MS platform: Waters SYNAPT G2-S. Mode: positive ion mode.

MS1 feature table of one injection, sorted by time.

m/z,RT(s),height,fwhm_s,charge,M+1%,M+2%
183.112,676,5.6e2,43,-,-,-
231.145,678,1.1e3,13,-,-,-
213.207,678,7.2e2,45,-,-,-
381.080,678,5.6e2,22,-,-,-
146.164,682,2.0e3,35,-,-,-
218.186,682,9.8e2,33,-,-,-
84.080,682,9.5e2,33,-,-,-
215.222,682,5.6e2,28,-,-,-
432.278,682,4.9e2,75,-,-,-
836.240,684,5.3e2,34,-,-,-
762.220,688,5.8e2,22,-,-,-
186.057,689,6.7e2,22,-,-,-
258.108,691,1.4e3,9,-,-,-
156.076,691,5.0e2,17,-,-,-
300.288,695,5.6e2,50,-,-,-
439.141,695,5.4e2,19,-,-,-
262.150,697,5.1e2,24,-,-,-
476.305,699,5.3e2,50,-,-,-
564.357,701,4.7e2,33,-,-,-
129.138,703,2.4e3,17,-,-,-
112.111,703,2.0e3,17,-,-,-
218.186,703,9.7e2,13,-,-,-
203.222,703,6.7e2,13,-,-,-
227.222,705,8.5e2,13,-,-,-
99.091,705,4.6e2,59,-,-,-
272.257,708,8.1e2,37,-,-,-
239.148,710,6.0e2,44,-,-,-
232.138,710,5.6e2,21,-,-,-
269.185,714,8.9e2,52,-,-,-
362.368,714,8.1e2,32,-,-,-
907.260,714,6.9e2,22,-,-,-
111.091,714,5.3e2,48,-,-,-
132.101,714,4.7e2,96,-,-,-
371.227,716,8.5e2,107,-,-,-
104.106,716,6.6e2,30,-,-,-
254.938,716,5.7e2,18,-,-,-
516.240,716,4.8e2,22,-,-,-
158.950,719,4.1e3,30,-,-,-
166.106,719,1.0e3,64,-,-,-
617.050,719,9.3e2,28,-,-,-
256.928,719,5.5e2,15,-,-,-
156.076,719,5.4e2,30,-,-,-
200.997,721,6.2e2,13,-,-,-
611.186,721,5.3e2,65,-,-,-
260.964,721,5.1e2,22,-,-,-
236.928,723,1.7e3,26,-,-,-
182.986,723,1.2e3,30,-,-,-
176.961,723,1.2e3,30,-,-,-
252.161,727,6.5e2,54,-,-,-
258.109,729,1.8e3,32,-,-,-
327.200,729,8.9e2,41,-,-,-
283.174,729,8.4e2,77,-,-,-
432.280,729,6.7e2,28,-,-,-
779.514,732,7.9e2,15,-,-,-
211.107,732,5.1e2,138,-,-,-
832.240,734,1.0e3,17,-,-,-
343.294,736,9.2e2,34,-,-,-
164.127,736,6.9e2,69,-,-,-
110.070,736,5.5e2,19,-,-,-
758.296,747,1.8e3,30,1,67,-
684.271,747,1.8e3,69,-,-,-
166.123,747,9.9e2,95,-,-,-
686.269,747,8.8e2,17,-,-,-
258.304,749,1.5e3,118,-,-,-
258.136,749,1.4e3,39,-,-,-
183.005,749,7.6e2,30,-,-,-
268.290,749,7.5e2,45,-,-,-
158.966,751,2.1e3,45,-,-,-
214.274,751,9.5e2,97,-,-,-
486.551,753,1.4e3,108,-,-,-
515.590,753,9.6e2,32,-,-,-
183.211,753,6.9e2,56,-,-,-
760.295,756,1.4e3,19,-,-,-
242.308,756,9.0e2,26,-,-,-
348.359,756,6.6e2,15,-,-,-
362.405,756,5.7e2,67,-,-,-
343.328,758,7.8e2,54,-,-,-
316.315,758,4.7e2,21,-,-,-
514.585,760,2.1e3,47,-,-,-
487.555,760,6.1e2,51,-,-,-
769.217,762,8.8e2,19,-,-,-
269.212,762,7.3e2,52,-,-,-
779.870,762,6.3e2,24,-,-,-
685.271,764,1.1e3,39,-,-,-
186.076,764,5.8e2,51,-,-,-
239.172,766,5.1e2,36,-,-,-
241.259,766,4.6e2,26,-,-,-
779.501,770,8.6e2,11,-,-,-
752.310,770,6.5e2,52,-,-,-
283.203,771,6.3e2,34,-,-,-
714.627,773,7.8e2,24,-,-,-
211.128,773,4.8e2,39,-,-,-
240.256,775,2.3e3,74,-,-,-
779.687,775,1.0e3,50,-,-,-
610.245,775,9.0e2,37,-,-,-
162.128,775,8.1e2,67,-,-,-
327.233,775,7.7e2,58,-,-,-
346.345,777,6.2e2,36,-,-,-
110.081,777,5.6e2,45,-,-,-
194.136,779,1.2e3,109,-,-,-
